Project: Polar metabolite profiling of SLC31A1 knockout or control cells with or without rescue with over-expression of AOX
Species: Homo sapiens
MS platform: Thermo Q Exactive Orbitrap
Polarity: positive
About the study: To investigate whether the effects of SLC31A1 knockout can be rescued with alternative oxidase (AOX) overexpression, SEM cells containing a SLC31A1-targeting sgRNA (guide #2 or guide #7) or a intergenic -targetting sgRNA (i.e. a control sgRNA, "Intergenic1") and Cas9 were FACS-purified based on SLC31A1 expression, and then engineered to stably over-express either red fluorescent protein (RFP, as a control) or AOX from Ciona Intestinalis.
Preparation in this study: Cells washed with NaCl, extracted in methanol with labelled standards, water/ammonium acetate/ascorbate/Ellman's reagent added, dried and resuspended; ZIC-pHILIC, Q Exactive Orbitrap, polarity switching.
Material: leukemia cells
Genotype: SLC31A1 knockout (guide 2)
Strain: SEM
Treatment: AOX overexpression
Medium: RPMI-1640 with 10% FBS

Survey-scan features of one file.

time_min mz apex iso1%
7.22 399.069 7.3e4 -
7.22 348.100 6.8e4 -
7.22 139.039 6.2e4 -
7.22 225.087 5.4e4 -
7.22 307.039 4.5e4 -
7.25 187.071 3.5e5 13
7.25 319.063 2.9e5 -
7.25 147.044 1.9e5 -
7.25 169.061 1.3e5 -
7.25 113.023 9.5e4 -
7.25 301.031 9.3e4 -
7.25 326.084 8.9e4 -
7.25 466.154 6.5e4 -
7.25 129.092 6.1e4 -
7.25 527.096 5.0e4 -
7.27 190.035 3.5e5 -
7.27 156.074 3.0e5 -
7.27 119.049 2.2e5 -
7.27 222.116 2.0e5 -
7.27 428.092 1.8e5 -
7.27 289.072 1.7e5 -
7.27 173.081 1.5e5 -
7.27 144.096 1.3e5 -
7.27 389.030 9.8e4 -
7.27 233.135 9.5e4 -
7.27 194.113 7.1e4 -
7.27 262.963 7.0e4 -
7.27 496.147 6.0e4 -
7.27 257.090 6.0e4 -
7.27 243.050 5.8e4 -
7.27 340.122 5.3e4 -
7.30 150.076 3.3e5 -
7.30 208.045 2.1e5 -
7.30 189.123 1.5e5 -
7.30 137.079 1.5e5 -
7.30 155.034 1.1e5 -
7.30 318.117 8.8e4 -
7.30 160.097 6.6e4 -
7.30 146.165 6.3e4 -
7.30 171.040 3.9e4 -
7.30 331.001 3.9e4 -
7.32 786.157 1.4e5 -
7.32 399.144 4.4e4 -
7.32 223.108 4.4e4 -
7.35 230.066 2.2e5 -
7.35 153.066 1.5e5 -
7.35 201.051 1.5e5 -
7.35 369.078 6.3e4 -
7.35 207.124 5.4e4 -
7.35 256.107 5.4e4 -
7.35 188.128 4.7e4 -
7.35 165.066 4.5e4 -
7.37 202.119 3.6e5 -
7.37 128.071 2.8e5 -
7.37 333.128 2.1e5 -
7.37 285.071 1.2e5 -
7.37 120.070 8.0e4 -
7.37 181.050 5.6e4 -
7.37 113.071 5.2e4 -
7.37 388.105 4.5e4 -
7.37 263.187 4.0e4 -
7.40 379.086 8.5e4 -
7.40 250.988 7.7e4 -
7.40 144.029 6.8e4 -
7.40 123.079 5.6e4 -
7.40 121.063 4.8e4 -
7.40 136.112 4.4e4 -
7.42 319.076 4.9e4 -
7.42 170.081 4.8e4 -
7.42 133.069 3.9e4 -
7.42 198.149 3.8e4 -
7.45 178.107 4.1e4 -
7.47 327.102 1.7e5 -
7.47 164.067 1.6e5 -
7.47 229.154 9.4e4 -
7.47 123.085 9.3e4 -
7.47 286.054 6.6e4 -
7.47 246.108 6.2e4 -
7.47 721.501 5.1e4 -
7.47 329.047 4.9e4 -
7.47 400.097 4.8e4 -
7.47 202.180 4.4e4 -
7.50 460.203 6.5e4 -
7.50 177.160 6.3e4 -
7.52 116.067 1.5e5 -
7.52 233.113 1.4e5 -
7.52 385.073 1.1e5 -
7.52 89.034 9.0e4 -
7.52 246.001 5.7e4 -
7.52 290.269 3.8e4 -
7.55 191.103 1.2e5 -
7.55 302.086 1.2e5 -
7.55 303.118 7.7e4 -
7.55 130.123 6.9e4 -
7.55 443.078 6.0e4 -
7.55 332.144 5.7e4 -
7.55 147.076 5.1e4 -
7.55 75.055 4.6e4 -
7.55 288.071 4.5e4 -
7.55 168.085 4.0e4 -
